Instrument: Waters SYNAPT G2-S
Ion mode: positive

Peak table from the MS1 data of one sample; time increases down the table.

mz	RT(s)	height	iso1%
170.082	156	7.5e2	-
167.070	156	7.2e2	-
437.140	156	7.2e2	-
397.148	156	5.3e2	-
139.076	156	5.3e2	-
246.113	157	2.0e3	-
277.107	157	1.5e3	-
313.161	157	1.1e3	-
337.162	157	8.6e2	-
423.162	157	7.5e2	-
162.055	157	7.4e2	-
202.123	158	7.5e3	-
233.092	158	7.1e3	-
410.180	158	5.1e3	-
186.091	158	3.1e3	-
302.142	158	2.1e3	-
130.050	158	1.9e3	-
451.123	158	1.8e3	-
232.098	158	9.3e2	-
238.108	158	6.7e2	-
190.087	158	4.4e2	-
260.186	159	6.9e3	-
188.071	159	6.7e3	-
371.131	159	4.8e3	-
160.076	159	4.3e3	-
173.117	159	3.0e3	-
118.065	159	2.4e3	-
130.065	159	2.4e3	-
146.060	159	2.2e3	-
617.231	159	1.9e3	-
275.092	159	1.8e3	-
644.181	159	1.7e3	-
253.143	159	1.5e3	-
267.120	159	1.4e3	-
308.160	159	1.3e3	-
247.133	159	1.2e3	-
250.145	159	6.5e2	-
265.142	159	6.4e2	-
307.115	159	5.3e2	-
427.192	159	4.1e2	-
266.137	160	6.5e3	-
123.117	160	3.7e3	-
244.154	160	3.5e3	-
221.128	160	3.1e3	-
169.123	160	2.4e3	-
235.133	160	2.4e3	14
178.086	160	1.8e3	-
297.168	160	1.8e3	-
193.134	160	1.0e3	-
229.122	160	9.2e2	-
439.292	160	8.2e2	-
283.099	160	7.8e2	-
187.112	160	7.3e2	-
282.111	160	6.0e2	-
319.153	160	6.0e2	-
111.081	160	4.6e2	-
264.121	161	9.6e3	13
242.139	161	9.4e3	16
447.092	161	4.3e3	-
469.074	161	3.1e3	-
167.107	161	2.5e3	-
532.644	161	2.5e3	-
151.112	161	2.4e3	-
133.101	161	2.4e3	-
287.054	161	2.3e3	-
798.965	161	2.0e3	-
196.134	161	1.9e3	-
371.165	161	1.2e3	-
280.094	161	1.0e3	-
293.042	161	8.7e2	-
201.101	161	7.8e2	-
229.143	161	6.4e2	-
171.117	161	4.5e2	-
445.076	162	9.3e3	-
173.133	162	3.9e3	-
153.091	162	2.6e3	-
175.149	162	2.3e3	-
219.138	162	1.7e3	-
295.152	162	1.7e3	-
191.143	162	1.5e3	-
204.102	162	1.5e3	-
308.148	162	8.2e2	-
273.168	162	7.6e2	-
143.085	162	7.1e2	-
414.247	162	6.3e2	-
330.227	162	5.6e2	-
210.113	162	5.1e2	-
287.146	163	4.4e3	-
259.096	163	1.9e3	-
413.178	163	1.5e3	-
181.086	163	1.5e3	-
221.117	163	1.2e3	-
279.120	163	1.2e3	-
351.017	163	1.2e3	-
306.134	163	1.1e3	-
353.218	163	9.8e2	-
211.132	163	5.9e2	-
325.161	163	4.8e2	-
269.136	164	5.6e3	-
249.123	164	5.0e3	-
225.123	164	2.3e3	-
179.118	164	1.7e3	-
223.131	164	1.1e3	-
282.131	164	9.9e2	-
325.199	164	8.6e2	-
165.127	164	8.3e2	-
117.070	164	7.0e2	-
251.138	164	6.8e2	-
207.113	164	6.1e2	-
262.111	164	5.1e2	-
252.159	165	9.5e3	-
174.058	165	4.4e3	-
305.089	165	3.5e3	-
161.107	165	3.4e3	-
148.079	165	2.6e3	-
135.100	165	2.4e3	-
198.113	165	2.0e3	21
245.080	165	1.9e3	-
465.099	165	1.2e3	-
180.102	165	1.1e3	-
292.121	165	9.8e2	-
102.001	165	9.1e2	-
234.076	165	8.3e2	-
274.109	165	6.7e2	-
322.174	165	6.1e2	-
246.044	166	4.7e3	-
385.146	166	3.2e3	-
186.091	166	2.7e3	-
120.996	166	2.6e3	-
118.065	166	2.1e3	-
190.086	166	1.9e3	-
100.076	166	1.2e3	-
293.137	166	1.0e3	-
117.996	166	1.0e3	-
193.086	166	9.8e2	-
130.067	166	8.9e2	-
253.155	166	7.6e2	-
127.980	166	6.0e2	-
333.148	166	5.7e2	-
501.172	168	6.5e3	29
107.049	168	4.3e3	-
463.086	168	2.0e3	-
287.054	168	1.4e3	-
173.096	168	1.1e3	-
303.159	168	1.0e3	-
284.093	168	1.0e3	-
176.070	168	1.0e3	-
194.082	168	9.3e2	-
236.092	168	8.4e2	-
372.237	168	6.9e2	-
309.131	168	6.4e2	-
285.148	169	3.9e3	-
287.091	169	2.7e3	-
159.080	169	2.3e3	-
463.123	169	2.1e3	-
517.143	169	1.9e3	-
147.081	169	1.8e3	-
153.055	169	1.1e3	-
362.170	169	6.9e2	-
335.147	169	5.5e2	-
212.129	169	5.2e2	-
170.118	170	9.9e3	-
175.148	170	7.9e3	-
285.075	170	3.8e3	-
423.162	170	2.7e3	-
189.127	170	2.6e3	-
396.167	170	1.9e3	-
383.169	170	1.8e3	-
409.183	170	1.5e3	-
119.086	170	1.4e3	-
210.111	170	1.1e3	-
195.101	170	9.6e2	-
309.167	170	8.6e2	-
225.148	170	6.4e2	-
457.204	171	4.1e3	-
237.149	171	3.1e3	15
371.167	171	2.7e3	16
191.107	171	2.3e3	-
255.159	171	2.1e3	-
306.131	171	1.4e3	-
177.127	171	9.0e2	-
267.121	171	5.2e2	-
203.143	171	5.2e2	-
144.102	171	4.7e2	-
307.152	171	4.7e2	-
213.185	172	9.1e3	14
427.169	172	7.4e3	16
268.155	172	4.0e3	-
250.144	172	2.9e3	-
135.117	172	2.5e3	-
371.206	172	2.3e3	-
175.112	172	1.9e3	-
193.122	172	1.6e3	-
294.181	172	1.3e3	-
147.117	172	1.3e3	-
290.137	172	1.2e3	-
443.134	172	1.1e3	-
429.208	172	9.6e2	-
353.196	172	8.0e2	-
433.181	172	6.0e2	-
265.179	172	5.2e2	-
644.182	172	5.0e2	-
428.164	172	4.5e2	-
108.089	172	4.4e2	-
491.117	173	9.3e3	-
349.137	173	8.0e3	-
275.091	173	7.6e3	-
235.108	173	6.3e3	-
149.060	173	5.7e3	-
277.118	173	5.0e3	-
233.128	173	4.4e3	-
134.097	173	3.7e3	-
315.085	173	3.1e3	-
191.118	173	2.7e3	-
192.102	173	2.5e3	-
249.148	173	2.2e3	-
257.081	173	2.1e3	-
121.065	173	1.8e3	-
181.049	173	1.7e3	-
311.150	173	1.6e3	-
291.136	173	8.5e2	-
197.117	173	8.5e2	-
335.185	173	6.6e2	-
251.142	173	6.5e2	-
341.196	173	6.1e2	-
127.039	173	4.3e2	-
331.128	174	2.9e3	-
259.097	174	1.3e3	-
451.123	174	1.2e3	-
149.132	174	1.1e3	-
223.095	174	8.2e2	-
231.137	174	7.9e2	-
137.132	174	7.3e2	-
277.144	174	6.9e2	-
191.070	174	6.2e2	-
341.138	174	4.7e2	-
328.212	174	4.4e2	-
121.101	175	9.5e3	10
195.174	175	8.0e3	14
412.202	175	6.6e3	-
389.217	175	4.7e3	-
107.086	175	4.3e3	-
447.091	175	3.0e3	-
264.121	175	2.2e3	-
235.167	175	2.2e3	20
815.373	175	2.0e3	-
214.085	175	1.7e3	-
442.128	175	1.4e3	-
109.101	175	1.3e3	-
382.207	175	1.2e3	-
285.129	175	8.5e2	-
227.127	175	8.4e2	-
799.407	175	7.2e2	-
237.112	175	6.8e2	-
525.130	175	6.7e2	-
245.154	175	6.7e2	-
321.167	175	6.3e2	-
487.194	175	6.2e2	-
263.164	175	5.0e2	-
387.162	176	6.2e3	21
170.060	176	5.3e3	-
267.157	176	3.8e3	-
203.128	176	2.4e3	-
185.117	176	1.8e3	-
242.139	176	1.7e3	-
157.122	176	1.5e3	-
403.134	176	1.5e3	-
317.101	176	8.1e2	-
245.138	176	7.7e2	-
151.039	176	6.6e2	-
493.131	176	6.6e2	-
471.089	177	8.9e3	-
449.107	177	5.6e3	-
226.144	177	5.4e3	15
311.160	177	2.2e3	-
123.044	177	1.8e3	-
293.149	177	8.9e2	-
320.153	177	7.1e2	-
333.143	177	6.9e2	-
153.018	177	5.7e2	-
180.139	177	4.8e2	-
346.222	178	5.3e3	-
345.151	178	7.2e2	-
265.142	178	4.4e2	-
130.050	180	7.0e3	-
412.196	180	6.7e3	-
151.075	180	3.7e3	-
269.172	180	2.5e3	23
330.134	180	2.3e3	-
251.139	180	1.7e3	-
111.080	180	1.3e3	-
248.131	180	1.3e3	-
253.180	180	1.3e3	-
401.143	180	1.2e3	-
212.092	180	1.2e3	-
109.065	180	1.1e3	-
179.106	180	1.1e3	-
239.126	180	1.0e3	-
235.169	180	9.8e2	-
249.112	180	5.3e2	-
163.076	180	5.2e2	-
288.123	180	4.6e2	-
119.049	180	4.5e2	-
275.128	180	4.4e2	-
441.188	180	4.1e2	-
130.065	181	6.3e3	-
266.138	181	6.1e3	-
247.108	181	3.9e3	-
241.143	181	2.3e3	-
191.143	181	2.0e3	-
149.096	181	1.8e3	-
297.167	181	1.5e3	-
181.122	181	1.2e3	-
265.106	181	1.1e3	-
161.097	181	9.3e2	-
195.136	181	9.2e2	-
225.110	181	8.2e2	-
461.106	181	7.3e2	-
325.199	181	4.8e2	-
385.184	181	4.5e2	-
447.091	182	9.3e3	23
612.228	182	3.8e3	-
264.121	182	3.7e3	-
125.096	182	3.0e3	-
167.107	182	2.6e3	18
139.111	182	1.4e3	-
369.151	182	1.3e3	-
374.253	182	7.0e2	-
205.086	182	6.1e2	-
251.162	183	6.2e3	-
295.152	183	9.9e2	-
419.133	184	9.9e3	-
237.148	184	9.8e3	15
123.044	184	8.4e3	-
457.088	184	8.0e3	25
219.138	184	5.1e3	-
308.104	184	4.7e3	-
107.049	184	4.1e3	-
267.101	184	3.9e3	-
133.065	184	3.6e3	-
479.165	184	3.2e3	-
365.101	184	2.4e3	-
211.170	184	1.3e3	-
255.101	184	1.2e3	-
662.153	185	2.9e3	36
867.228	185	2.7e3	-
407.087	185	6.7e2	-
199.075	185	5.8e2	-
411.155	186	9.1e3	27
669.139	186	4.3e3	-
465.072	186	3.8e3	-
464.066	186	3.1e3	-
149.060	186	2.6e3	12
783.117	186	2.0e3	40
193.159	186	9.4e2	-
175.148	186	9.3e2	-
617.232	186	9.3e2	25
102.046	186	8.4e2	-
144.081	186	5.7e2	-
263.164	186	4.8e2	-
188.073	186	4.5e2	-
181.086	187	3.8e3	-
277.047	187	3.3e3	16
313.162	187	2.8e3	-
244.028	187	1.3e3	-
330.227	187	9.9e2	-
413.214	187	9.9e2	-
368.217	187	9.6e2	-
346.168	187	6.3e2	-
203.069	187	5.8e2	-
299.054	188	1.6e3	-
471.088	188	1.4e3	-
302.196	188	9.1e2	-
279.134	189	5.3e3	-
335.022	189	5.1e3	22
150.091	189	2.3e3	-
276.125	189	1.2e3	-
222.113	189	6.2e2	-
224.128	189	5.4e2	-
377.226	189	4.7e2	-
193.122	190	2.4e3	-
204.102	190	1.8e3	-
105.070	190	1.5e3	-
135.081	190	1.5e3	-
311.142	190	1.3e3	-
517.113	190	8.0e2	-
348.090	190	6.3e2	-
199.021	190	5.9e2	-
175.076	190	4.7e2	-
180.138	190	4.5e2	-
226.144	191	6.6e3	-
255.102	191	6.6e3	20
147.044	191	6.5e3	-
339.123	191	6.1e3	26
859.241	191	5.0e3	-
285.112	191	4.9e3	23
401.123	191	4.8e3	18
263.055	191	3.7e3	-
347.091	191	3.7e3	-
165.055	191	2.6e3	-
